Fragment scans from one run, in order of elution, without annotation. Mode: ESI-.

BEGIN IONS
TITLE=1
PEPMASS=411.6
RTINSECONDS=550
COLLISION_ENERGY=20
135.0 109
175.0 134
195.2 105
241.3 191
306.0 80
308.0 92
310.0 144
312.0 73
324.0 98
332.0 138
344.0 80
349.4 103
351.9 178
365.3 84
372.0 220
391.9 335
411.3 293
411.9 999
END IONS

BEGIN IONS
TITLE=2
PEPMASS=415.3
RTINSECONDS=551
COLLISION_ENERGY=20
205.2 73
251.0 90
271.0 58
291.0 77
307.0 170
310.9 170
315.0 183
327.0 65
328.9 78
331.0 105
335.0 226
351.0 52
354.9 318
367.0 68
374.9 325
394.9 326
414.9 999
415.5 60
END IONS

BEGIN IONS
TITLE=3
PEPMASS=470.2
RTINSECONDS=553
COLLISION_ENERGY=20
153.1 118
171.0 269
297.3 118
306.0 285
316.0 193
317.9 176
325.9 260
328.0 185
342.1 176
345.9 378
350.0 260
361.9 126
366.0 252
369.9 260
389.9 353
409.9 260
450.0 243
469.9 999
END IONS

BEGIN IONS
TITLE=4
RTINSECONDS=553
538.2 400
578.2 999
END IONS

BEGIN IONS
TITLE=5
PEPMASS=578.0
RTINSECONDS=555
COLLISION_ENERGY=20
281.0 183
301.0 344
325.0 220
352.0 144
354.0 183
373.9 265
383.9 256
393.9 167
413.9 291
434.0 180
449.9 180
457.9 210
463.9 200
477.9 256
517.9 200
537.9 305
557.9 269
577.9 999
END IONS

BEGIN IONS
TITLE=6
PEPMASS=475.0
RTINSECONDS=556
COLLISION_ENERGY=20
214.2 100
305.0 103
307.0 102
311.0 113
328.9 83
331.0 209
335.0 93
346.9 70
351.0 95
354.9 75
369.0 93
371.0 82
374.9 181
395.0 218
414.9 332
434.9 175
454.9 259
474.9 999
END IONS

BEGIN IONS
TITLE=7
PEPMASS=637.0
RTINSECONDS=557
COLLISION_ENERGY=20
299.0 193
323.0 176
341.0 169
363.0 173
392.9 305
413.0 244
424.9 250
450.9 186
452.9 501
472.9 318
492.9 271
516.9 234
536.9 352
556.9 173
576.9 372
596.8 308
616.9 549
636.9 999
END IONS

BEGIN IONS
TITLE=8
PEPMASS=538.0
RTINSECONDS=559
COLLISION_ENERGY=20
330.0 126
334.0 157
345.0 153
354.0 188
373.9 241
378.1 115
389.9 153
394.0 188
408.9 115
413.9 130
418.0 172
431.9 92
437.9 111
477.9 145
494.0 103
497.9 165
517.9 214
537.9 999
END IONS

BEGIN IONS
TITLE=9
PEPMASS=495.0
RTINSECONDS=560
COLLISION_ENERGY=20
303.0 130
307.0 146
311.0 159
323.0 104
331.0 311
349.0 106
351.0 242
371.0 181
374.9 201
391.0 254
394.9 169
414.9 217
434.9 331
454.9 316
474.9 402
476.9 130
494.9 999
495.3 181
END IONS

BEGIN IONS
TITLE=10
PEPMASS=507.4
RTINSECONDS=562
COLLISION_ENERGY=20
303.0 389
315.1 371
317.1 380
339.0 371
340.9 371
343.0 424
344.0 362
347.0 345
359.0 522
387.0 504
401.1 353
407.0 539
426.9 875
446.9 654
461.3 698
466.9 628
486.9 698
507.2 999
END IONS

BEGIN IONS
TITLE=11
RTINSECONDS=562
421.2 169
429.0 169
434.8 162
448.0 63
455.4 42
463.2 176
476.7 120
498.9 127
567.8 999
644.8 56
728.6 42
762.6 49
959.2 113
END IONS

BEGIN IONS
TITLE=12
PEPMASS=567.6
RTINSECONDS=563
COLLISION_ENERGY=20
283.2 999
341.0 31
419.9 39
487.9 35
567.4 46
567.9 68
END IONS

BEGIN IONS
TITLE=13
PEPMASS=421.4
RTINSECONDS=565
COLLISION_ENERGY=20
257.0 46
283.2 999
283.8 54
298.1 79
301.1 63
305.0 66
313.0 74
315.0 58
316.9 118
321.0 195
323.0 55
333.0 76
335.4 51
341.0 272
361.0 235
380.9 199
381.9 47
400.9 318
END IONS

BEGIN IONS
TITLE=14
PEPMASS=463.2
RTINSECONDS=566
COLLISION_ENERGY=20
254.9 206
283.2 231
299.0 256
315.1 169
319.0 437
322.9 187
339.0 306
342.9 287
347.0 175
354.9 200
358.9 275
362.9 225
375.0 225
382.9 206
402.9 506
422.9 624
442.9 575
462.9 999
END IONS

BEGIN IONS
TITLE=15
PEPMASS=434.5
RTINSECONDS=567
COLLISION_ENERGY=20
172.1 199
173.1 263
214.2 147
215.1 367
307.0 234
310.9 240
327.0 84
329.0 64
331.0 141
335.0 309
346.9 141
352.8 78
355.0 217
374.9 323
394.9 219
414.9 349
434.2 124
434.9 999
END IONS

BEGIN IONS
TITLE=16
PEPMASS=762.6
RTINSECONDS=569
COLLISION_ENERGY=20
412.1 151
435.0 161
495.0 151
507.0 163
554.9 137
558.8 158
561.5 999
563.5 678
576.9 137
578.9 146
603.0 151
662.8 222
682.9 182
702.9 189
716.4 354
742.8 274
762.4 633
762.9 487
END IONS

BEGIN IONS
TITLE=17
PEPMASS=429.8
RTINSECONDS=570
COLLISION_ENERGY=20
135.0 70
296.0 70
298.0 84
304.0 127
306.0 183
321.1 75
321.9 66
326.1 160
328.0 98
330.1 84
339.9 94
350.0 131
370.0 253
385.9 145
389.9 342
402.0 220
409.9 455
429.9 999
END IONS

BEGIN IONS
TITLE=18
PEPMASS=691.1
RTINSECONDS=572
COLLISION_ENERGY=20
398.9 380
418.9 220
420.9 272
421.9 235
427.0 399
446.9 272
466.9 441
486.9 427
506.9 450
510.9 267
526.9 455
530.9 352
570.9 361
590.9 488
630.8 563
650.9 427
670.9 708
690.9 999
END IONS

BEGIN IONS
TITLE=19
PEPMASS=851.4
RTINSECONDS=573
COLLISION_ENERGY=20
131.0 999
317.0 221
437.2 147
438.1 126
452.9 116
487.0 284
492.9 116
517.9 147
566.8 147
577.0 158
590.0 158
606.9 210
631.8 158
643.0 126
651.0 126
674.8 147
689.0 189
771.8 126
END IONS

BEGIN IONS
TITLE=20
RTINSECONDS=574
430.0 999
463.9 666
475.0 444
789.3 333
END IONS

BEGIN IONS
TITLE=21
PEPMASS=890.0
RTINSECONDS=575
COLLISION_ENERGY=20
301.0 406
324.0 474
414.0 491
486.8 406
531.9 999
555.9 508
575.9 457
597.9 406
623.8 406
661.9 423
705.9 491
729.9 356
746.0 559
761.8 356
849.8 390
869.9 559
871.8 457
889.9 813
END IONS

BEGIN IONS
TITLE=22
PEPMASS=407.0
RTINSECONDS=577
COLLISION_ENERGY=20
257.0 44
263.1 48
283.0 99
301.0 80
303.1 55
307.1 121
319.0 61
327.0 147
335.0 63
338.9 72
343.0 70
347.0 218
363.1 58
366.9 273
387.0 167
387.3 99
388.9 46
406.9 999
END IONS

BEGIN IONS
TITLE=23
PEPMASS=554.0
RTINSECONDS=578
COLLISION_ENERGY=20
304.1 202
326.1 149
338.0 264
339.2 173
348.0 178
378.0 341
389.9 163
409.9 279
425.9 230
427.9 178
429.9 211
443.1 154
482.0 202
493.9 552
513.9 428
533.9 303
535.9 245
553.9 999
END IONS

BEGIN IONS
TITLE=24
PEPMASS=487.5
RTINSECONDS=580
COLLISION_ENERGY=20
312.0 112
315.0 119
321.0 108
323.0 112
323.9 284
338.0 137
342.0 108
344.0 117
345.9 112
348.0 112
384.0 227
407.9 254
427.0 143
427.9 300
447.9 157
467.9 262
487.2 174
487.9 999
END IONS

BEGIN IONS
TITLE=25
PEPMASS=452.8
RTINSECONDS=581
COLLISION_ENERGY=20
265.0 125
301.1 119
307.1 119
309.0 204
327.0 125
329.0 213
332.9 157
344.9 132
349.0 106
352.9 269
369.0 122
373.0 379
392.9 232
407.2 238
412.9 423
432.9 282
452.9 999
453.2 141
END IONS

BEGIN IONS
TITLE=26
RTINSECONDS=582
426.7 999
END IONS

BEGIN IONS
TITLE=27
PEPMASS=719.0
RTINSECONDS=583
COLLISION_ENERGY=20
317.0 460
422.9 430
427.0 335
431.0 496
491.0 365
494.9 314
514.8 379
531.0 306
539.0 365
554.8 387
559.0 357
572.9 314
598.9 335
618.9 321
638.9 445
678.9 379
698.9 671
718.8 999
END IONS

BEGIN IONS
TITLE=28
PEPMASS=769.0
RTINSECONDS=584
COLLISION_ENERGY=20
369.0 539
398.9 443
439.0 365
468.9 478
498.9 478
504.9 313
516.8 365
520.9 348
544.9 730
564.8 382
580.8 382
600.9 374
604.9 382
608.9 348
648.9 313
728.8 400
748.9 643
768.8 999
END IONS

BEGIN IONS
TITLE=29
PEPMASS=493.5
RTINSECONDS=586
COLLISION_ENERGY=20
264.0 141
305.0 256
317.0 152
330.0 152
349.0 204
350.0 303
354.0 261
370.0 309
386.0 183
389.0 162
410.0 146
412.9 178
413.9 188
425.4 173
433.9 157
452.9 188
453.8 309
493.3 999
END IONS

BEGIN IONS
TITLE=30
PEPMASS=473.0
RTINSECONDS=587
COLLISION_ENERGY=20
298.9 21
309.1 17
313.0 17
317.0 25
321.0 18
324.9 48
329.0 104
333.0 36
349.0 82
368.9 32
372.9 77
389.0 28
393.0 58
412.9 28
432.9 97
452.9 52
472.9 76
473.2 999
END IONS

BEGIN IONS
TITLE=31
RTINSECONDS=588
455.6 999
516.0 799
END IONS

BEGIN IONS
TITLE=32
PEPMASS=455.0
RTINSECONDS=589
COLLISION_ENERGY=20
291.0 118
303.0 87
307.0 103
311.0 420
315.0 131
331.0 224
335.0 121
351.0 121
352.9 62
368.9 81
374.9 339
391.0 84
394.9 265
409.3 125
414.9 212
434.9 286
436.7 84
454.9 999
END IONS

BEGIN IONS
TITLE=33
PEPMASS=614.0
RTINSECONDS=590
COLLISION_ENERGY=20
306.1 254
316.9 880
317.1 356
337.0 779
356.9 390
389.9 610
425.9 356
429.9 525
450.0 457
452.0 406
470.1 339
493.9 423
509.9 440
513.9 610
573.9 694
593.9 999
613.9 660
614.1 525
END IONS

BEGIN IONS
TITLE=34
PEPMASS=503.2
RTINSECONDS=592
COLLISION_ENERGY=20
303.0 231
309.0 179
319.0 375
331.0 157
339.0 408
357.0 150
359.0 244
363.0 148
378.9 375
395.0 153
398.9 177
402.9 205
422.9 185
434.9 153
442.9 388
462.9 305
482.9 559
502.9 999
END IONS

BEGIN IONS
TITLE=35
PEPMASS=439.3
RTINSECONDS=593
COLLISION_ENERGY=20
255.0 66
295.0 68
313.0 87
315.0 134
319.0 174
329.0 61
331.0 102
334.9 92
338.9 159
350.9 68
353.0 88
354.9 110
358.9 356
371.0 69
379.0 291
398.9 260
418.9 323
438.9 999
END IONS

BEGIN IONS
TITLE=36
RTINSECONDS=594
421.5 95
528.0 999
END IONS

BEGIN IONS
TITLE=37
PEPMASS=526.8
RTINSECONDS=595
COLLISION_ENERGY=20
312.9 215
323.1 367
325.0 231
343.0 694
359.0 305
361.0 344
362.9 361
372.9 203
382.9 587
398.9 310
403.0 316
407.0 435
423.0 226
426.9 390
466.9 423
486.9 440
506.9 508
526.9 999
END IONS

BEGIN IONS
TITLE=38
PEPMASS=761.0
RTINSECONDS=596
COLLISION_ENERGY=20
324.9 230
341.0 348
403.0 237
413.0 283
415.0 283
444.9 230
447.0 250
496.9 394
516.9 473
536.9 408
556.9 513
576.9 453
596.9 572
616.9 302
636.9 256
657.0 631
740.8 329
760.9 999
END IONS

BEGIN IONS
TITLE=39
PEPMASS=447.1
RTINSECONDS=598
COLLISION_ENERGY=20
283.0 108
301.0 159
303.0 328
318.9 136
323.0 288
341.0 145
343.0 159
347.0 277
349.0 102
355.0 138
364.9 104
367.0 466
382.9 104
386.9 210
403.1 104
406.9 300
426.9 325
446.9 999
END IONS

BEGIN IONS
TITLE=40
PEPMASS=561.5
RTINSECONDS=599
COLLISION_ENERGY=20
305.2 673
337.0 376
352.0 293
357.0 310
358.0 277
369.0 301
376.9 347
377.9 235
397.0 272
399.9 256
441.9 235
480.9 227
500.9 301
501.9 264
521.9 334
540.9 343
561.3 239
561.9 999
END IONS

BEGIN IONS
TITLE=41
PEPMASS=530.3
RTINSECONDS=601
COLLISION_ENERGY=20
301.0 415
314.9 449
329.8 741
345.9 415
362.0 359
365.9 517
378.9 438
380.0 438
385.9 494
403.9 370
406.0 550
425.9 494
430.0 618
489.9 730
509.9 573
530.0 999
530.2 415
530.6 517
END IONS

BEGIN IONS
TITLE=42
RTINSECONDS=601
421.0 999
524.6 500
562.0 749
754.8 833
END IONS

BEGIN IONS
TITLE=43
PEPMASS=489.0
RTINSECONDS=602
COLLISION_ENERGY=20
301.0 189
305.0 150
316.9 120
323.0 194
341.0 146
342.9 126
345.0 181
360.9 140
363.0 157
369.0 237
383.0 159
389.0 179
408.9 235
428.9 447
448.9 369
468.9 410
470.9 120
488.9 999
END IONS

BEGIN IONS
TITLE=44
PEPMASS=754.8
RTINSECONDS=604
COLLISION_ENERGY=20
376.9 171
392.9 222
396.9 245
424.9 231
480.9 273
490.9 204
502.9 194
510.9 287
520.9 204
550.9 328
568.9 194
570.9 268
634.8 217
654.9 194
694.9 264
714.8 185
734.9 319
754.8 999
END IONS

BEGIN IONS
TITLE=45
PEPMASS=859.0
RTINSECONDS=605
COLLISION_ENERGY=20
315.0 349
340.9 290
355.1 314
363.1 279
391.1 279
410.9 360
438.9 290
480.9 290
514.8 302
525.0 279
551.1 314
574.9 349
611.0 290
615.0 546
652.9 290
798.5 302
818.8 453
858.9 999
END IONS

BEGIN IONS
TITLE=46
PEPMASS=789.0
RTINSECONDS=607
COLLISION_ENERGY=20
283.3 360
414.9 360
419.2 679
420.2 480
437.2 293
440.9 440
456.8 346
463.1 426
498.9 320
625.0 320
628.8 373
649.0 360
668.9 306
688.9 293
702.3 413
748.9 293
768.8 519
788.9 999
END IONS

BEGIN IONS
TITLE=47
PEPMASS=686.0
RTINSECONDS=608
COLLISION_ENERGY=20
314.2 357
323.1 274
330.1 214
349.0 404
387.0 250
394.1 226
413.9 262
416.0 274
450.0 285
490.0 452
503.9 392
522.0 571
566.4 464
606.0 500
639.8 321
645.8 238
665.8 488
685.9 999
END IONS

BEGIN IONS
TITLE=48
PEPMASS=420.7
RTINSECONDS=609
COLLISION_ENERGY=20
249.0 77
301.0 95
304.9 64
313.0 104
315.0 92
316.9 127
321.0 104
337.0 178
340.9 395
352.8 259
360.9 371
372.9 115
374.8 74
380.9 383
382.9 69
400.9 354
402.9 55
420.9 999
END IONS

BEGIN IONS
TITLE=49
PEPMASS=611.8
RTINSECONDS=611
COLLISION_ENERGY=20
315.0 220
387.9 269
403.0 193
427.9 392
443.9 328
446.0 215
447.8 210
449.9 193
467.9 199
471.9 220
492.0 242
499.0 236
531.9 269
551.9 210
565.4 204
571.9 494
591.9 365
611.8 999
END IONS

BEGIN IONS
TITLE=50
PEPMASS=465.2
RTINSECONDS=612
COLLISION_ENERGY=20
299.0 123
301.0 500
317.0 85
319.0 146
321.0 269
339.0 117
341.0 242
345.0 184
356.9 90
360.9 236
364.9 213
377.0 169
379.0 106
384.9 206
405.0 290
424.9 183
444.9 259
464.9 999
END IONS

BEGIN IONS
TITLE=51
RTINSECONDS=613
476.3 799
495.8 999
END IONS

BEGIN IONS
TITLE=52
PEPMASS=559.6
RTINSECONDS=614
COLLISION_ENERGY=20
305.9 289
348.0 355
358.1 355
373.9 302
375.0 526
376.0 315
391.9 210
415.9 408
419.9 263
433.9 894
439.9 237
455.8 237
459.9 250
479.9 342
499.9 329
519.9 644
539.9 618
559.9 999
END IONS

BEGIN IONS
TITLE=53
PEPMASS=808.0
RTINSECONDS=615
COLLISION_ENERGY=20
345.0 521
398.0 565
400.1 500
404.0 608
433.0 413
487.9 434
491.3 391
525.0 434
543.8 456
559.9 586
563.9 586
603.6 391
627.9 586
641.9 608
647.9 369
683.8 803
767.9 956
807.8 999
END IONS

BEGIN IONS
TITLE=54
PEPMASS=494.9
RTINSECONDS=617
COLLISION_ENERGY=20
302.9 154
305.1 158
311.0 304
329.0 161
331.0 293
333.0 165
338.9 199
346.9 161
350.9 218
375.0 176
391.0 161
394.9 210
410.9 203
414.9 409
434.9 417
454.9 282
474.9 432
494.9 999
END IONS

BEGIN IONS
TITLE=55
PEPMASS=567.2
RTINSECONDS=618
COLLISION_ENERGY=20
315.0 185
339.0 194
377.0 197
380.9 285
382.9 291
402.9 401
419.0 158
422.9 313
426.9 282
446.9 210
466.9 179
486.9 425
506.9 483
527.0 319
546.9 343
549.0 164
566.9 999
567.4 252
END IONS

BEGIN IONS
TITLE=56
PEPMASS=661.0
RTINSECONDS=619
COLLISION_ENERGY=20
315.0 291
333.0 183
340.9 216
377.0 341
404.9 179
416.9 171
454.9 175
456.9 208
476.9 287
496.9 308
516.9 304
540.8 200
560.9 225
600.9 279
620.8 246
640.9 246
643.0 258
660.9 999
END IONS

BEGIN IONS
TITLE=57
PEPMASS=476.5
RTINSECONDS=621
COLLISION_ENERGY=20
214.2 474
215.1 405
313.0 365
333.0 468
335.0 274
349.0 228
353.0 417
356.9 228
371.0 240
372.9 251
377.0 365
390.9 223
396.9 993
416.9 999
436.9 748
456.9 896
458.9 223
476.2 531
END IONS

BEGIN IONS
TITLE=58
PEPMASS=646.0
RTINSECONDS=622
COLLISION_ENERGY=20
329.0 80
348.9 36
353.9 49
357.9 34
369.0 54
441.9 41
442.9 37
458.0 50
473.2 999
473.9 54
501.9 33
565.9 31
606.0 33
625.9 42
645.9 142
END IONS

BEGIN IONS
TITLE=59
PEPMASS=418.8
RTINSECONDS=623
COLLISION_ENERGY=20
172.2 125
200.1 72
255.0 156
275.0 75
295.0 273
297.0 78
299.1 118
311.0 126
315.0 370
319.0 216
331.1 141
335.0 115
338.9 293
351.0 79
359.0 399
378.9 501
398.9 466
418.9 999
END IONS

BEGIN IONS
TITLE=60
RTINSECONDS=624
446.8 999
635.8 333
END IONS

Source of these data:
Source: Mus musculus
Mass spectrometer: ABI Sciex 5500 QTrap
Sample: method: precursor scan 283, negative mode, C18; time: embryonic day 18.5; material: embryonic eye lens; genotype: wild type; sample source: Eye lens tissue
Project: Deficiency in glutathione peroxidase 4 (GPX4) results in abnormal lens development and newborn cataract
